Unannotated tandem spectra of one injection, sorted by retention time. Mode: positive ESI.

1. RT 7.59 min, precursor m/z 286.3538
ions = {90.975: 34.3, 97.065: 52.4, 107.050: 41.9, 125.056: 39.0, 157.103: 51.4, 161.133: 40.9, 179.109: 39.0, 210.116: 33.3, 214.067: 42.8, 214.160: 46.7, 215.184: 40.9, 220.933: 42.8, 239.104: 40.0, 261.117: 59.0, 267.202: 43.8, 271.239: 100.0, 281.168: 40.9, 284.330: 40.9}

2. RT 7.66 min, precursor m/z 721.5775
ions = {207.096: 8.7, 218.133: 8.1, 219.096: 47.2, 220.097: 9.4, 259.127: 20.6, 275.163: 15.3, 299.165: 9.2, 315.192: 7.6, 339.193: 20.4, 359.223: 13.8, 361.231: 30.5, 362.240: 12.3, 383.215: 7.8, 385.231: 100.0, 386.236: 19.5, 387.242: 10.3, 405.259: 8.6, 458.815: 6.8}

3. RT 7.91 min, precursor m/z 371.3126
ions = {48.029: 8.5, 74.034: 9.3, 86.095: 9.3, 135.041: 9.3, 143.087: 15.7, 170.854: 8.6, 172.129: 10.5, 189.137: 10.3, 198.107: 9.5, 211.151: 8.6, 226.150: 9.6, 252.178: 14.9, 307.207: 17.6, 313.135: 8.6, 325.210: 20.0, 326.215: 13.5, 337.261: 9.1, 369.238: 100.0}

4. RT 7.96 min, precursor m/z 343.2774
ions = {105.070: 81.0, 111.043: 75.8, 137.101: 84.5, 156.135: 82.7, 177.102: 75.8, 201.127: 74.1, 223.149: 79.3, 247.168: 84.5, 250.877: 96.5, 263.125: 74.1, 265.200: 98.3, 266.121: 100.0, 281.186: 81.0, 294.029: 77.6, 294.866: 94.8, 297.160: 74.1, 341.158: 75.8, 341.268: 82.7}

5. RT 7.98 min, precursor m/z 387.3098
ions = {217.118: 44.0, 220.142: 26.5, 221.113: 28.0, 233.107: 9.8, 249.148: 9.7, 257.147: 10.3, 258.158: 100.0, 259.160: 19.3, 260.170: 14.1, 261.146: 18.5, 277.175: 11.8, 287.158: 10.6, 290.177: 10.6, 299.160: 44.6, 300.164: 12.2, 301.177: 22.2, 369.237: 11.9, 385.228: 20.6}

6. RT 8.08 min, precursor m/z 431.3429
ions = {122.050: 45.4, 158.965: 46.4, 174.090: 45.4, 175.111: 46.4, 226.947: 71.2, 251.173: 53.6, 263.161: 45.4, 273.114: 55.7, 275.163: 77.4, 345.231: 79.4, 346.247: 46.4, 363.250: 89.7, 385.232: 100.0, 386.229: 88.7, 405.313: 49.5, 411.274: 45.4, 415.206: 46.4, 429.324: 62.9}

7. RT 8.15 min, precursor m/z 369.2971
ions = {121.064: 57.0, 135.115: 46.0, 139.014: 64.0, 159.109: 45.0, 192.116: 47.0, 203.193: 46.0, 255.135: 48.0, 262.113: 45.0, 272.260: 50.0, 275.187: 53.0, 283.199: 49.0, 294.155: 56.0, 295.197: 45.0, 305.180: 45.0, 338.238: 50.0, 339.392: 45.0, 366.698: 54.0, 367.239: 100.0}

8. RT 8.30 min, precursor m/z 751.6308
ions = {167.061: 7.8, 178.056: 8.1, 179.065: 20.9, 207.100: 7.3, 219.098: 30.1, 235.130: 12.5, 255.165: 17.2, 259.129: 8.9, 272.169: 11.5, 367.826: 7.5, 369.236: 12.3, 372.269: 7.3, 373.286: 9.2, 385.211: 7.3, 387.247: 100.0, 388.257: 23.2, 389.260: 9.5, 404.228: 9.0}

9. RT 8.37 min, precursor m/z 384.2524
ions = {126.093: 41.9, 147.117: 39.3, 149.067: 41.9, 151.066: 36.8, 178.095: 54.7, 179.066: 100.0, 215.114: 39.3, 219.095: 99.1, 228.073: 39.3, 235.072: 53.0, 243.129: 58.1, 255.170: 36.8, 259.130: 59.0, 272.067: 48.7, 275.333: 50.4, 304.992: 42.7, 342.184: 40.2, 351.235: 43.6}

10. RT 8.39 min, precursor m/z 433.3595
ions = {128.052: 7.9, 129.036: 9.5, 158.086: 10.6, 158.958: 12.1, 159.116: 9.5, 167.087: 23.4, 181.057: 8.0, 197.047: 8.8, 199.151: 9.3, 226.951: 19.5, 239.937: 8.0, 296.188: 100.0, 296.690: 46.0, 297.192: 7.7, 305.194: 24.7, 305.696: 16.4, 373.134: 7.9, 386.234: 8.7}

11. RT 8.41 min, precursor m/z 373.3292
ions = {123.117: 16.3, 131.079: 16.3, 133.093: 16.0, 179.089: 16.3, 180.100: 17.0, 194.039: 18.8, 195.144: 16.7, 206.141: 17.0, 239.124: 21.6, 239.149: 17.7, 273.155: 17.4, 279.175: 16.3, 298.064: 16.7, 299.194: 54.3, 310.233: 22.3, 327.242: 23.4, 353.133: 20.2, 371.258: 100.0}

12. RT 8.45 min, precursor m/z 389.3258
ions = {135.075: 15.3, 178.094: 15.3, 179.067: 15.1, 219.096: 36.2, 219.132: 53.9, 259.160: 21.3, 260.173: 85.3, 261.176: 25.0, 262.174: 12.4, 289.175: 14.9, 292.163: 14.9, 300.167: 17.2, 301.175: 100.0, 302.178: 16.3, 351.279: 17.6, 371.255: 23.9, 372.262: 19.7, 387.250: 24.8}

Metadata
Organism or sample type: Cyanobacteria
Mass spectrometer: maXis
Preparation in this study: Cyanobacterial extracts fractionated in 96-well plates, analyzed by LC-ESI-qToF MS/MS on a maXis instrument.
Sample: method: LC-ESI-qToF MS/MS, maXis
Dataset: Cyanobacteria
